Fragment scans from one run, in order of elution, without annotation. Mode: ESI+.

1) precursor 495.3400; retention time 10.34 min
495.341  100
255.232  17
171.137  14
283.264  13
199.169  12
381.281  5
380.261  4
227.197  4
493.320  4
284.276  4

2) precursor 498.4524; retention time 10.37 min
283.263  100
171.138  94
495.841  55
495.338  37
255.232  27
498.450  25
199.169  20
496.339  20
284.267  16
381.276  15
172.141  12
256.243  10
382.282  9
439.312  7
423.291  7
200.174  6

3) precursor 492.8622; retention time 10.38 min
173.154  100

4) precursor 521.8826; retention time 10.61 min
173.152  100
369.264  56
177.112  47
445.307  47
487.322  45
505.338  44
117.088  41
371.239  35
133.084  34
283.177  34

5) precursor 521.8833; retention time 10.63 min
173.152  100
429.282  44
427.299  44
369.268  40
311.221  38
115.111  37
371.242  36
197.155  36
387.281  34
370.265  34

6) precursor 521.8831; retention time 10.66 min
173.152  100
231.194  47
311.220  44
133.085  38
117.088  33
371.239  33

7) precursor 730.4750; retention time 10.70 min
730.475  100
144.077  9
210.113  9
377.210  7
177.109  5
166.087  5
133.083  5
421.241  4

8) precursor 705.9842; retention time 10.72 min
144.075  100
133.085  91
177.112  65
166.091  59
221.137  38
254.141  34
210.116  34
188.106  33
377.217  30

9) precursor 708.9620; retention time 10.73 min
708.964  100
144.074  21
166.086  10
210.114  8
133.084  8
188.103  8
177.109  5
289.164  5

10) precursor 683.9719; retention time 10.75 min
144.077  100
133.084  97
177.112  77
166.090  64
188.103  54
385.365  43
377.213  39
210.118  36
131.070  28

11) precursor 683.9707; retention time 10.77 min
133.085  100
177.110  99
333.186  64
166.088  63
144.076  63
265.169  43
421.241  38
375.199  37
178.114  36
188.102  35
117.090  30

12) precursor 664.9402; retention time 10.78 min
664.938  100
221.136  7
144.074  7
177.111  7
133.085  6
188.101  6

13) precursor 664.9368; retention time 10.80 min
664.936  100
177.111  9
133.086  7
166.090  7
333.192  7
144.075  6
117.092  6
188.107  4
377.214  3

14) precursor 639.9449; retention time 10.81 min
177.113  100
133.085  95
144.078  51
178.118  34
188.103  29
377.216  27
375.187  25
421.242  24
166.089  21
613.334  20

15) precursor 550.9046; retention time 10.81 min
173.152  100
117.092  48
307.262  46

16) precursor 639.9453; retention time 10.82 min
177.111  100
133.083  95
144.076  71
333.183  48
166.087  46
377.213  32
221.137  29
175.094  29
188.102  27
421.238  22
376.202  21
122.062  20
463.257  20
287.147  19
265.164  19
210.116  18

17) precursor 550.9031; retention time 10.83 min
173.153  100
115.110  33
175.129  29
369.260  25

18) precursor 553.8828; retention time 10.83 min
553.883  100
173.153  8

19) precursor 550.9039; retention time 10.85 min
173.153  100
115.111  24
117.090  22
505.321  20
371.239  19
231.191  19
175.133  18
369.259  17
427.300  17
185.135  17

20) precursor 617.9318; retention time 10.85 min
177.111  100
133.086  88
144.075  69
615.445  60
377.214  44
333.186  43
166.089  42
463.250  30
265.166  28
155.095  25
525.281  24
613.343  21
188.102  21
124.080  19
375.199  18
221.140  18
421.241  17
471.337  17
457.303  16

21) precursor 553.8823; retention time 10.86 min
553.882  100
173.153  5
174.154  3
505.341  3
117.088  3
311.217  3
313.190  3
231.199  2

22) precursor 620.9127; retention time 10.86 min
620.913  100
133.085  6
144.074  6
166.089  6
421.234  5
177.111  5
333.190  5
210.118  3
377.214  3
613.346  3
188.102  3

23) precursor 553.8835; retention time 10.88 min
553.883  100
173.152  4
389.255  1
505.326  1
447.295  1
448.293  1

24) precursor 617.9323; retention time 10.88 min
177.112  100
133.086  71
615.445  67
333.195  64
613.345  61

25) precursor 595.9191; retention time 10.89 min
177.112  100
133.084  92
144.076  54
166.090  47
569.315  46
377.210  42
124.081  36
333.185  34
188.104  32
499.378  32
210.117  25

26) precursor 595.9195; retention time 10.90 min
133.084  100
144.077  79
188.100  64
177.111  64
377.213  56
166.089  45
289.162  37
221.136  35
441.317  32
134.086  29
102.064  28
232.133  28

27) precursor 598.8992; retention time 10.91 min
598.900  100
144.075  14
177.116  11
133.086  9

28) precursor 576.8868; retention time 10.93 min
576.886  100
144.075  8
177.113  6
210.112  5
377.213  5
133.084  5
333.194  4
166.090  4

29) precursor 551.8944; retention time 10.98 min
144.075  100
177.112  93
133.085  72
166.089  52
173.157  43
377.216  42
221.137  37
333.187  32
117.090  30
485.351  30
265.164  29
471.336  27
525.291  27
505.338  23

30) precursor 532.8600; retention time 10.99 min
532.860  100
133.085  28
530.398  21
166.086  18
144.075  13
177.109  11
333.187  11
421.228  11
377.210  11

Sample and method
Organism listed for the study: Homo sapiens
Instrument: maXis
Health: no asthma
Material: child mattress dust
Project: Mattress Dust
MassIVE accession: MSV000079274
